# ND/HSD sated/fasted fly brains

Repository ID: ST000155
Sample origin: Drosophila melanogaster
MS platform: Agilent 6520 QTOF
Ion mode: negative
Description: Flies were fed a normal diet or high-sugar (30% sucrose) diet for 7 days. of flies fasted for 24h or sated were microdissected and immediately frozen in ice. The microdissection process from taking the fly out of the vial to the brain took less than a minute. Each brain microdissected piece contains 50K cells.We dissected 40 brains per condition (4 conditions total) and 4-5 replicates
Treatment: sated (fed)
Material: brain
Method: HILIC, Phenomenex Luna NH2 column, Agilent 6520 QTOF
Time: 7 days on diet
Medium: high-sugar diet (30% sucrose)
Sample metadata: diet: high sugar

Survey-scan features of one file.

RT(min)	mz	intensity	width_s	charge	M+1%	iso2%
12.40	176.983	1.1e4	116	-	-	-
12.45	286.972	3.0e3	52	-	-	-
12.45	204.969	3.0e3	64	-	-	-
12.45	218.103	2.7e3	14	1	11	-
12.62	128.035	3.0e3	16	-	-	-
12.63	198.965	3.2e3	50	-	-	-
12.67	270.938	2.4e3	34	-	-	-
12.77	228.931	3.2e3	79	-	-	-
12.83	294.902	4.3e3	59	-	-	-
12.83	334.895	2.2e3	46	-	-	-
12.88	188.939	7.8e3	89	1	4	-
12.98	198.965	2.9e3	46	-	-	-
13.07	122.967	3.3e3	88	-	-	-
13.32	254.959	3.3e3	74	1	14	-
13.32	156.953	2.7e3	64	-	-	-
13.40	198.963	2.3e3	14	-	-	-
13.57	194.939	3.4e3	158	-	-	-
13.58	98.952	2.1e3	84	-	-	-
13.67	135.030	5.4e3	20	-	-	-
13.68	116.965	4.8e3	153	-	-	-
13.68	204.913	3.2e3	83	-	-	-
13.68	248.972	2.8e3	64	-	-	-
13.75	156.950	2.4e3	48	-	-	-
13.87	254.957	2.6e3	15	-	-	-
13.98	173.104	7.5e3	92	-	-	-
14.05	131.082	2.7e3	60	-	-	-
14.08	978.986	4.1e3	15	-	-	-
14.13	979.488	4.3e3	13	-	-	-
14.25	964.970	4.3e3	15	2	91	-
14.60	337.077	8.4e3	15	1	13	6
15.08	174.955	2.4e3	143	-	-	-
15.30	233.925	2.2e3	10	-	-	-
15.40	210.917	2.9e3	96	-	-	-
15.42	292.891	3.6e3	74	-	-	-
15.72	303.023	3.5e3	9	-	-	-
15.73	132.030	6.6e4	15	1	6	1
15.73	169.985	7.3e3	15	-	-	-
15.73	154.012	7.2e3	13	-	-	-
15.73	287.049	3.4e3	11	-	-	-
15.73	383.972	2.2e3	12	-	-	-
